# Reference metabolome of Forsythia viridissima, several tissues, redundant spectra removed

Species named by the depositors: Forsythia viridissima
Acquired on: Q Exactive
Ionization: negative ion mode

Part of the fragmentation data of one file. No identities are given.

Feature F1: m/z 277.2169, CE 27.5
50-100%:
277.217
0-5%:
59.014 / 70.827

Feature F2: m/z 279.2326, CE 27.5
50-100%:
279.233
0-5%:
71.357

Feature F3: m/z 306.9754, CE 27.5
50-100%:
61.988 / 164.964
20-50%:
206.974 / 306.975
0-5%:
165.964

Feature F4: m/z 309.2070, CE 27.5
50-100%:
137.097 / 155.108 / 291.197 / 309.205
20-50%:
83.050 / 171.103 / 193.123 / 209.155
5-20%:
59.014 / 80.027 / 84.021 / 95.050 / 99.081 / 115.076 / 127.112 / 139.112 / 151.040 / 151.076 / 151.113 / 152.084 / 153.092 / 167.108 / 211.133 / 247.206 / 263.202 / 265.181 / 265.214 / 292.200

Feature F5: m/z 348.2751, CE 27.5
50-100%:
59.014

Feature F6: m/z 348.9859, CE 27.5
50-100%:
61.988 / 206.974
5-20%:
207.975

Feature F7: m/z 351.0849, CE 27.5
50-100%:
351.084
20-50%:
59.014 / 315.106
5-20%:
58.029 / 260.184 / 267.793

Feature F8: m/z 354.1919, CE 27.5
50-100%:
61.988
5-20%:
59.014 / 71.526
0-5%:
110.193

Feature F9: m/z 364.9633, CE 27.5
50-100%:
61.988 / 222.952
5-20%:
180.941
0-5%:
206.974

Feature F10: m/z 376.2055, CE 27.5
50-100%:
59.014
5-20%:
60.017
0-5%:
71.014 / 101.024 / 335.207

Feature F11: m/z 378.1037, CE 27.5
50-100%:
61.988

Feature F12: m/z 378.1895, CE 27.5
50-100%:
61.988
0-5%:
378.189

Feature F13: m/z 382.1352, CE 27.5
50-100%:
61.988

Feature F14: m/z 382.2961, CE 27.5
50-100%:
59.014

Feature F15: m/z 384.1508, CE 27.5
50-100%:
61.988

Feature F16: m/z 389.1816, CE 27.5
50-100%:
59.014

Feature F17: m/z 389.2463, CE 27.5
50-100%:
61.988 / 125.061
20-50%:
59.014
5-20%:
162.023

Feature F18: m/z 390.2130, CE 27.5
50-100%:
61.988
20-50%:
96.960
0-5%:
59.014

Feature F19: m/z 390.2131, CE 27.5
50-100%:
61.988
5-20%:
59.014

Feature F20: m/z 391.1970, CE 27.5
50-100%:
59.014

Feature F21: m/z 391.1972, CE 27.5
50-100%:
59.014
5-20%:
96.960
0-5%:
61.988

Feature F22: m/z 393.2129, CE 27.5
50-100%:
59.014
0-5%:
61.988

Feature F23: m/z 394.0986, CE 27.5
50-100%:
61.988

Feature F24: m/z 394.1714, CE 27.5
50-100%:
61.988
0-5%:
59.014

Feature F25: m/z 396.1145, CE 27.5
50-100%:
61.988
20-50%:
59.014
0-5%:
71.014 / 73.029 / 88.988 / 89.024 / 101.024 / 161.023 / 193.050

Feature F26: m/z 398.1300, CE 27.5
50-100%:
61.988

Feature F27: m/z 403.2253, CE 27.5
50-100%:
61.988
20-50%:
59.014
5-20%:
56.717 / 72.825 / 85.353 / 87.192 / 181.051 / 241.516

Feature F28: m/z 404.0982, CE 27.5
50-100%:
61.988
5-20%:
59.014

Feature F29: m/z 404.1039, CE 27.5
50-100%:
61.988

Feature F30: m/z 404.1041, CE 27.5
50-100%:
61.988

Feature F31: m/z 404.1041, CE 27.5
50-100%:
61.988

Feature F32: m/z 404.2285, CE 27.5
50-100%:
61.988

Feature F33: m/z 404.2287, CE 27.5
50-100%:
61.988
20-50%:
59.014

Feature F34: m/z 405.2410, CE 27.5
50-100%:
59.014 / 61.988
20-50%:
71.522 / 266.242
5-20%:
53.590 / 54.781 / 62.120 / 71.517 / 130.227 / 132.676

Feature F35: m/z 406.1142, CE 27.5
50-100%:
61.988

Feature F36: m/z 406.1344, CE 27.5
50-100%:
61.988
5-20%:
59.014

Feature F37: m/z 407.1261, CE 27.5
50-100%:
59.014 / 106.901 / 120.121 / 196.192

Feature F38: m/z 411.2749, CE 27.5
50-100%:
59.014

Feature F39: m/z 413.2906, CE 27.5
50-100%:
59.014

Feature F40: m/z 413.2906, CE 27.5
50-100%:
59.014

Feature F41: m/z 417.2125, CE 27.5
50-100%:
59.014

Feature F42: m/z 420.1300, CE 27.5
50-100%:
61.988
0-5%:
59.014

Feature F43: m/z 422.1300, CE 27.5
50-100%:
61.988
5-20%:
59.014

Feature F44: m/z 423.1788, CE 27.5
50-100%:
423.179
20-50%:
59.014 / 61.988 / 243.122
5-20%:
52.996 / 73.882 / 78.058 / 118.981 / 173.081 / 358.399

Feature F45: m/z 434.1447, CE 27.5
50-100%:
61.988
5-20%:
59.014
0-5%:
62.778 / 71.527

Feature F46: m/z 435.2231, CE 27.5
50-100%:
59.014

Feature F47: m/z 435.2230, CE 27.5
50-100%:
59.014

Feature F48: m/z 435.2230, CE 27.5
50-100%:
59.014

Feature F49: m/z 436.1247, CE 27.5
50-100%:
61.988
5-20%:
59.014

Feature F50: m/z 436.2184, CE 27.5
50-100%:
61.988
5-20%:
59.014

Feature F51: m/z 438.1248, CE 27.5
50-100%:
61.988
